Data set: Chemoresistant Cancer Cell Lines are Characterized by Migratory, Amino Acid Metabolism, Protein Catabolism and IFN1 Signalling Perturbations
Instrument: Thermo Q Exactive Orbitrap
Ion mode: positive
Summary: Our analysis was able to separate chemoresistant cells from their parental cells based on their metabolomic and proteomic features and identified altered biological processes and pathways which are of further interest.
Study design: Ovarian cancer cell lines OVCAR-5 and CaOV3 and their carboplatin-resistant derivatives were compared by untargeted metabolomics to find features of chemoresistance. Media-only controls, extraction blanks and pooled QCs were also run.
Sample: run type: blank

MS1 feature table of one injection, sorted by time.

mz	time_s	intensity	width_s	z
113.107	1356	5.7e4	9	-
349.766	1357	1.0e5	22	-
373.258	1357	8.4e4	23	-
321.883	1357	6.4e4	11	-
103.951	1357	9.1e4	21	-
218.139	1357	7.5e4	8	-
312.218	1357	6.7e4	7	-
164.067	1357	6.2e4	17	-
208.133	1357	6.0e4	6	-
243.913	1358	1.2e5	10	-
146.932	1358	9.7e4	5	-
147.076	1358	6.7e4	19	-
235.080	1358	6.6e4	8	-
343.865	1359	7.8e4	24	-
161.950	1359	6.6e4	25	-
133.098	1359	6.2e4	5	-
100.112	1360	1.4e5	35	-
144.103	1360	7.8e4	11	-
144.960	1361	3.0e5	7	-
212.123	1361	1.2e5	9	-
158.154	1361	9.6e4	15	-
164.092	1361	7.1e4	11	-
212.062	1362	1.5e5	18	-
147.004	1362	1.4e5	27	-
828.086	1362	1.1e5	11	-
122.961	1362	6.5e4	8	-
228.885	1362	6.0e4	6	-
213.113	1362	5.6e4	5	-
176.924	1363	9.8e4	20	-
264.862	1363	9.4e4	20	-
564.358	1363	7.6e4	4	-
203.164	1363	7.0e4	13	-
185.154	1365	1.0e5	42	-
192.139	1365	9.9e4	17	-
151.862	1365	8.8e4	57	-
710.221	1366	1.7e5	8	-
344.228	1366	9.9e4	11	-
279.159	1366	8.8e4	16	-
121.953	1366	8.4e4	21	-
313.176	1366	7.9e4	8	-
324.826	1366	7.0e4	7	-
294.206	1366	5.5e4	10	-
190.144	1367	1.2e5	67	-
472.378	1367	9.4e4	8	-
275.935	1367	6.4e4	9	-
327.847	1367	6.3e4	10	-
621.443	1368	1.6e5	10	-
697.541	1368	9.5e4	12	-
246.877	1368	7.1e4	5	-
144.959	1369	3.2e5	8	-
170.117	1369	1.2e5	20	-
222.872	1369	8.3e4	34	-
165.055	1369	8.0e4	13	-
177.092	1370	7.5e4	9	-
125.108	1370	7.0e4	10	-
100.076	1370	6.6e4	4	-
141.966	1370	6.1e4	7	-
709.791	1371	2.1e5	42	-
200.891	1371	7.2e4	13	-
163.133	1371	6.3e4	7	-
146.971	1372	2.2e5	21	-
621.318	1372	1.9e5	11	-
219.899	1372	9.5e4	26	-
126.103	1372	7.3e4	17	-
133.968	1373	7.7e4	23	-
246.946	1374	1.6e5	58	-
212.123	1374	1.6e5	21	-
213.911	1374	1.1e5	8	-
193.988	1374	6.9e4	6	-
144.103	1375	1.2e5	25	-
145.869	1375	1.0e5	8	-
174.001	1375	5.7e4	13	-
226.888	1376	7.5e4	23	-
564.358	1376	6.6e4	10	-
710.077	1377	2.0e5	7	-
88.076	1377	1.9e5	48	-
197.017	1377	1.2e5	21	-
163.988	1377	9.1e4	17	-
158.097	1377	7.1e4	13	-
239.932	1377	7.1e4	13	-
124.097	1377	1.2e5	59	-
175.990	1377	1.0e5	22	-
164.092	1377	6.9e4	14	-
134.081	1377	5.7e4	24	-
216.160	1378	9.7e4	28	-
617.947	1379	9.2e4	11	-
510.198	1379	7.4e4	17	-
203.053	1379	6.8e4	6	-
199.990	1379	6.4e4	9	-
357.283	1380	1.3e5	129	-
198.001	1380	8.3e4	20	-
212.148	1380	7.9e4	16	-
183.102	1380	7.4e4	30	-
97.992	1381	5.5e5	9	-
147.026	1381	1.1e5	32	-
201.924	1381	9.3e4	36	-
432.280	1381	9.0e4	35	-
167.106	1381	7.1e4	4	-
155.107	1381	6.3e4	12	-
710.365	1382	1.3e5	10	-
195.968	1382	6.5e4	11	-
162.076	1382	6.5e4	11	-
145.027	1383	2.2e5	35	-
300.706	1383	9.1e4	9	-
174.113	1383	8.2e4	18	-
144.066	1383	8.2e4	7	-
213.911	1383	7.6e4	9	-
621.444	1384	1.4e5	17	-
217.917	1384	1.0e5	40	-
113.107	1384	5.5e4	7	-
173.128	1385	8.0e4	17	-
234.133	1386	1.9e5	14	-
327.848	1386	9.3e4	10	-
129.102	1386	7.3e4	7	-
212.174	1387	1.3e5	32	-
176.924	1387	8.1e4	24	-
129.958	1387	6.2e4	7	-
258.155	1388	8.0e4	26	-
136.021	1389	1.1e5	103	-
97.992	1390	5.2e5	17	-
621.193	1390	1.2e5	15	-
165.055	1390	7.2e4	8	-
167.106	1390	6.9e4	6	-
192.139	1390	6.6e4	11	-
114.055	1390	6.2e4	16	-
710.222	1391	3.0e5	3	-
324.826	1391	9.8e4	19	-
298.848	1391	9.2e4	13	-
120.102	1391	8.1e4	35	-
245.912	1391	7.2e4	20	-
118.050	1391	7.1e4	14	-
88.076	1392	2.0e5	7	-
621.318	1392	2.0e5	8	-
146.971	1392	1.7e5	14	-
122.970	1392	1.4e5	24	-
340.281	1392	8.8e4	13	-
277.230	1392	7.8e4	6	-
520.333	1392	7.5e4	7	-
146.965	1393	1.2e5	23	-
158.082	1393	1.1e5	53	-
147.065	1393	9.3e4	12	-
701.494	1393	9.2e4	8	-
100.076	1393	8.5e4	11	-
212.129	1394	2.0e5	10	-
146.957	1394	1.6e5	5	-
185.118	1394	1.0e5	46	-
163.988	1394	8.9e4	25	-
144.961	1395	3.9e5	8	-
145.097	1395	1.1e5	48	-
300.706	1395	9.6e4	9	-
250.188	1395	9.4e4	23	-
285.817	1395	8.6e4	18	-
115.086	1395	6.1e4	15	-
146.985	1395	5.4e5	9	-
88.076	1395	2.4e5	8	-
144.936	1395	2.4e5	68	-
212.055	1395	1.9e5	15	-
621.568	1395	1.5e5	7	-
212.012	1395	1.2e5	22	-
102.013	1395	9.0e4	48	-
312.217	1395	8.3e4	10	-
299.712	1395	7.6e4	8	-
198.001	1396	9.8e4	18	-
180.045	1396	7.7e4	33	-
264.862	1396	7.4e4	9	-
181.939	1397	1.2e5	20	-
202.922	1397	1.0e5	81	-
220.948	1397	8.7e4	32	-
92.058	1397	8.0e4	40	-
212.148	1397	7.8e4	13	-
212.180	1399	1.2e5	13	-
161.950	1399	7.2e4	8	-
203.053	1399	7.0e4	17	-
145.030	1400	2.2e5	26	-
130.086	1400	1.2e5	7	-
262.864	1400	9.8e4	27	-
616.428	1401	1.0e5	26	-
120.066	1401	9.1e4	62	-
141.965	1401	8.5e4	7	-
103.952	1401	7.2e4	16	-
118.091	1402	8.4e4	9	-
105.957	1402	7.9e4	19	-
145.868	1403	1.3e5	12	-
158.922	1403	8.7e4	6	-
297.916	1403	7.6e4	4	-
154.087	1403	6.9e4	9	-
129.066	1403	5.7e4	10	-
158.097	1404	9.6e4	9	-
97.992	1405	6.0e5	19	-
146.961	1405	2.6e5	21	-
145.002	1406	4.2e5	20	-
212.130	1406	2.5e5	6	-
147.000	1406	1.8e5	22	-
141.091	1406	7.9e4	19	-
204.123	1406	6.7e4	12	-
133.960	1407	1.2e5	43	-
330.124	1408	8.8e4	5	-
162.076	1408	7.9e4	21	-
103.950	1408	7.7e4	17	-
618.201	1409	1.8e5	5	-
146.957	1409	1.5e5	18	-
145.008	1409	1.3e5	8	-
139.050	1409	1.2e5	69	-
147.029	1409	1.2e5	22	-
400.245	1409	8.5e4	9	-
142.086	1409	8.1e4	9	-
107.070	1409	7.1e4	21	-
192.139	1409	5.9e4	8	-
331.254	1410	1.1e5	19	-
294.206	1410	1.1e5	13	-
340.281	1410	9.7e4	8	-
147.065	1410	8.3e4	9	-
125.108	1410	7.9e4	10	-
432.280	1410	7.6e4	9	-
126.103	1410	7.0e4	9	-
147.004	1411	1.2e5	36	-
140.971	1411	6.6e4	8	-
111.056	1411	6.2e4	6	-
212.015	1412	1.6e5	18	-
621.194	1412	1.6e5	7	-
621.444	1412	1.3e5	18	-
129.066	1412	7.2e4	8	-
709.791	1413	1.8e5	12	-
132.065	1413	6.0e4	15	-
100.112	1413	1.3e5	19	-
273.923	1413	7.7e4	8	-
134.081	1413	6.6e4	9	-
130.086	1414	7.5e4	11	-
176.924	1414	6.8e4	5	-
146.971	1415	2.2e5	9	-
253.968	1415	8.5e4	5	-
161.950	1415	6.1e4	7	-
146.081	1416	1.5e5	28	-
621.319	1417	2.6e5	6	-
300.706	1417	1.4e5	13	-
188.128	1417	1.0e5	39	-
102.013	1417	8.0e4	19	-
212.148	1417	7.9e4	10	-
195.969	1417	6.4e4	11	-
344.228	1417	6.3e4	8	-
144.973	1418	4.8e5	68	-
621.569	1418	1.7e5	19	-
100.076	1418	7.7e4	16	-
156.102	1418	7.1e4	12	-
227.678	1418	7.1e4	8	-
189.113	1418	6.1e4	15	-
199.990	1419	9.2e4	11	-
146.985	1420	7.2e5	30	-
119.040	1420	5.3e5	190	-
170.117	1420	1.4e5	30	-
172.097	1420	1.3e5	87	-
621.193	1420	1.3e5	9	-
183.066	1420	1.0e5	9	-
201.924	1420	9.7e4	23	-
158.097	1420	9.0e4	5	-
138.091	1420	8.3e4	11	-
145.869	1420	8.3e4	6	-
351.251	1420	7.8e4	9	-
246.133	1420	7.3e4	9	-
97.991	1421	5.4e5	4	-
145.002	1422	5.0e5	6	-
212.129	1422	3.4e5	8	-
229.155	1422	1.0e5	20	-
242.881	1423	3.8e5	134	-
146.996	1423	1.8e5	42	-
828.087	1423	1.2e5	7	-
133.960	1423	1.0e5	22	-
256.165	1423	9.6e4	17	-
331.813	1423	9.0e4	9	-
564.359	1423	9.0e4	20	-
142.086	1423	9.0e4	18	-
302.844	1423	8.8e4	24	-
155.107	1423	8.4e4	13	-
192.139	1423	7.4e4	9	-
322.867	1423	7.1e4	8	-
244.878	1424	4.5e5	143	-
146.964	1424	1.4e5	7	-
158.922	1424	8.5e4	14	-
212.009	1425	1.1e5	12	-
324.826	1425	1.1e5	44	-
160.181	1425	1.0e5	44	-
243.913	1425	9.8e4	18	-
176.924	1425	8.4e4	8	-
145.028	1426	2.2e5	20	-
710.077	1426	1.7e5	16	-
184.073	1426	1.3e5	83	-
240.883	1426	1.2e5	42	-
616.428	1426	1.2e5	19	-
298.847	1426	1.1e5	25	-
147.027	1426	1.1e5	97	-
312.217	1426	9.9e4	25	-
400.244	1426	9.7e4	30	-
144.928	1426	9.6e4	35	-
419.294	1427	1.0e5	13	-
144.963	1428	5.3e5	27	-
145.005	1428	4.6e5	27	-
212.062	1428	3.8e5	29	-
212.135	1428	3.4e5	15	-
146.961	1428	2.4e5	20	-
621.444	1428	1.2e5	9	-
520.334	1428	9.7e4	12	-
432.280	1428	9.4e4	7	-
709.790	1429	1.7e5	8	-
276.181	1429	9.5e4	9	-
103.951	1429	7.5e4	6	-
88.076	1430	2.3e5	16	-
324.866	1430	8.1e4	9	-
97.992	1431	5.9e5	43	-
198.906	1431	9.7e4	50	-
246.877	1431	2.1e5	14	-
240.925	1431	1.1e5	26	-
130.086	1431	9.3e4	35	-
185.118	1431	8.5e4	8	-
164.912	1431	6.7e4	6	-
417.775	1431	6.1e4	6	-
262.864	1432	1.2e5	45	-
92.058	1432	6.7e4	6	-
145.001	1433	4.9e5	6	-
212.055	1433	2.4e5	6	-
147.000	1433	2.3e5	6	-
212.018	1433	1.2e5	8	-
118.091	1433	9.6e4	15	-
144.102	1434	1.1e5	8	-
114.055	1434	7.4e4	10	-
210.542	1435	1.1e5	10	-
180.045	1435	6.5e4	7	-
102.055	1436	2.3e5	24	-
144.939	1436	2.2e5	26	-
146.934	1436	1.1e5	39	-
617.824	1437	1.1e5	7	-
279.159	1437	7.4e4	10	-
100.076	1437	7.3e4	8	-
160.097	1438	9.1e4	10	-
191.879	1438	8.8e4	14	-
100.112	1439	1.1e5	25	-
344.146	1439	7.8e4	9	-
710.220	1440	2.4e5	13	-
145.097	1440	1.2e5	19	-
166.050	1440	1.0e5	18	-
275.920	1440	8.5e4	10	-
88.076	1441	2.3e5	13	-
145.029	1441	2.0e5	12	-
146.081	1441	1.1e5	111	-
116.002	1441	8.4e4	7	-
245.186	1442	1.3e5	106	-
162.913	1443	8.3e4	8	-
212.123	1444	3.2e5	28	-
132.065	1444	8.8e4	10	-
617.948	1444	7.9e4	7	-
90.055	1444	7.7e4	32	-
143.040	1445	3.3e5	157	-
331.813	1445	8.1e4	18	-
144.928	1445	7.4e4	10	-
92.058	1445	7.1e4	23	-
121.972	1445	6.3e4	10	-
145.001	1446	5.1e5	9	-
212.129	1446	4.6e5	10	-
147.000	1446	2.5e5	35	-
146.957	1446	9.1e4	7	-
144.103	1446	8.1e4	22	-
106.086	1447	4.2e5	22	-
143.071	1447	1.1e5	79	-
335.809	1447	9.6e4	9	-
710.077	1448	1.8e5	10	-
349.766	1448	8.1e4	8	-
709.931	1449	2.6e5	10	-
153.860	1449	1.1e5	81	-
107.070	1449	7.2e4	8	-
144.935	1450	2.1e5	12	-
195.968	1450	1.0e5	22	-
616.428	1450	9.7e4	6	-
621.192	1450	8.9e4	10	-
191.879	1450	1.0e5	7	-
169.086	1450	1.0e5	45	-
111.055	1451	8.9e4	23	-
173.118	1451	7.0e4	22	-
145.026	1452	1.8e5	10	-
129.066	1452	8.6e4	56	-
125.107	1452	7.4e4	10	-
163.988	1452	6.5e4	8	-
99.955	1452	5.7e4	11	-
127.076	1452	5.7e4	4	-
212.134	1453	2.9e5	4	-
161.950	1453	8.2e4	10	-
121.953	1454	8.3e4	29	-
277.180	1455	7.2e4	9	-
144.973	1456	3.7e5	31	-
212.018	1456	1.7e5	18	-
201.924	1456	9.2e4	20	-
419.294	1456	8.7e4	13	-
246.133	1456	8.0e4	14	-
105.957	1456	7.2e4	6	-
299.712	1457	9.5e4	7	-
202.922	1457	6.1e4	10	-
616.427	1458	9.5e4	8	-
183.065	1458	8.3e4	17	-
88.076	1459	2.9e5	12	-
184.990	1459	1.0e5	61	-
185.117	1459	8.5e4	10	-
222.872	1459	6.2e4	7	-
